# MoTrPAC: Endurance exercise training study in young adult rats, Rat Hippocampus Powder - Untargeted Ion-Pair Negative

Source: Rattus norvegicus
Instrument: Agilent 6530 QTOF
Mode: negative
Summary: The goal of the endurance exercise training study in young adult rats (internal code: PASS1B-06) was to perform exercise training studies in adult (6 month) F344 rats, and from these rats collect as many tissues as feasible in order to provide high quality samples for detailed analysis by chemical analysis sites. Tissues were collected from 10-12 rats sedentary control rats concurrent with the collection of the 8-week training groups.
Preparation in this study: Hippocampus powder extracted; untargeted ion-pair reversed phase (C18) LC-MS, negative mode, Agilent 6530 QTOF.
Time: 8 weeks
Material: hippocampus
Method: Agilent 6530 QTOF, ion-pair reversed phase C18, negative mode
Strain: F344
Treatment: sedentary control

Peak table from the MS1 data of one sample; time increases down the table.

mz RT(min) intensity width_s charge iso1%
655.040 13.34 1.5e3 12 - -
903.049 13.34 1.5e3 15 - -
569.027 13.34 1.4e3 13 - -
802.045 13.34 1.3e3 12 - -
774.048 13.34 1.3e3 11 - -
575.017 13.34 1.2e3 7 - -
531.029 13.34 1.2e3 24 - -
696.033 13.34 1.1e3 13 - -
582.032 13.34 1.1e3 16 - -
943.067 13.34 1.1e3 25 - -
957.065 13.34 9.8e2 12 - -
921.038 13.34 9.6e2 8 - -
856.043 13.34 9.6e2 6 - -
699.043 13.35 1.8e3 39 - -
649.035 13.35 1.6e3 12 - -
591.022 13.35 1.6e3 14 - -
603.035 13.35 1.2e3 37 - -
943.052 13.35 1.1e3 14 - -
654.040 13.35 1.0e3 11 - -
573.018 13.35 9.8e2 5 - -
954.043 13.35 9.5e2 17 - -
679.039 13.37 2.4e3 22 - -
665.043 13.37 2.0e3 17 - -
589.024 13.37 1.7e3 31 - -
879.054 13.37 1.7e3 18 - -
915.056 13.37 1.6e3 30 - -
911.051 13.37 1.4e3 14 - -
646.038 13.37 1.3e3 14 - -
955.057 13.37 1.0e3 8 - -
662.030 13.37 1.0e3 19 - -
695.037 13.39 2.3e3 29 - -
835.050 13.39 2.2e3 20 - -
735.054 13.39 1.8e3 10 - -
629.035 13.39 1.7e3 17 - -
881.046 13.39 1.6e3 4 - -
472.005 13.39 1.5e3 35 - -
859.052 13.39 1.5e3 6 - -
738.051 13.39 1.5e3 14 - -
718.033 13.39 1.3e3 12 - -
565.028 13.39 1.3e3 8 - -
607.039 13.39 1.2e3 13 - -
706.044 13.39 1.1e3 7 - -
554.009 13.39 1.1e3 39 - -
726.042 13.39 1.1e3 11 - -
949.058 13.40 1.2e3 23 - -
640.047 13.40 1.1e3 14 - -
850.047 13.40 1.1e3 7 - -
961.065 13.40 1.0e3 13 - -
823.042 13.42 2.5e3 18 - -
661.040 13.42 2.2e3 27 1 39
703.041 13.42 2.2e3 25 - -
651.038 13.42 2.2e3 26 - -
855.049 13.42 2.1e3 19 - -
801.051 13.42 2.1e3 21 - -
721.039 13.42 2.0e3 20 - -
645.031 13.42 1.7e3 23 - -
899.063 13.42 1.6e3 34 - -
913.066 13.42 1.5e3 11 - -
893.043 13.42 1.4e3 16 - -
901.046 13.42 1.3e3 17 - -
782.058 13.42 1.3e3 10 - -
816.043 13.42 1.3e3 12 - -
834.056 13.42 1.2e3 18 - -
549.016 13.42 1.2e3 14 - -
700.049 13.42 1.1e3 15 - -
618.029 13.42 1.0e3 9 - -
969.057 13.42 9.9e2 16 - -
513.999 13.42 9.7e2 8 - -
809.046 13.44 2.4e3 45 - -
514.285 13.44 2.3e3 6 1 54
609.034 13.44 1.8e3 12 1 49
458.240 13.44 1.7e3 8 - -
921.057 13.44 1.7e3 10 - -
625.025 13.44 1.6e3 10 - -
678.022 13.44 1.5e3 5 - -
583.030 13.44 1.4e3 36 - -
595.035 13.44 1.4e3 16 - -
565.011 13.44 1.3e3 21 - -
792.044 13.44 1.2e3 7 - -
621.027 13.44 1.2e3 12 - -
933.051 13.44 1.2e3 12 - -
878.039 13.44 1.1e3 6 - -
951.055 13.44 1.0e3 17 - -
571.026 13.44 1.0e3 18 - -
967.048 13.44 9.7e2 19 - -
785.045 13.45 2.3e3 46 - -
709.030 13.45 2.3e3 13 - -
799.046 13.45 2.3e3 32 - -
723.036 13.45 2.3e3 20 - -
715.035 13.45 2.2e3 10 - -
817.049 13.45 2.2e3 15 - -
684.037 13.45 1.5e3 8 - -
911.045 13.45 1.4e3 12 - -
708.044 13.45 1.3e3 6 - -
909.063 13.45 1.3e3 13 - -
597.031 13.45 1.2e3 10 - -
688.043 13.45 1.1e3 12 - -
670.040 13.45 1.1e3 15 - -
752.044 13.45 1.0e3 17 - -
963.071 13.45 9.8e2 24 - -
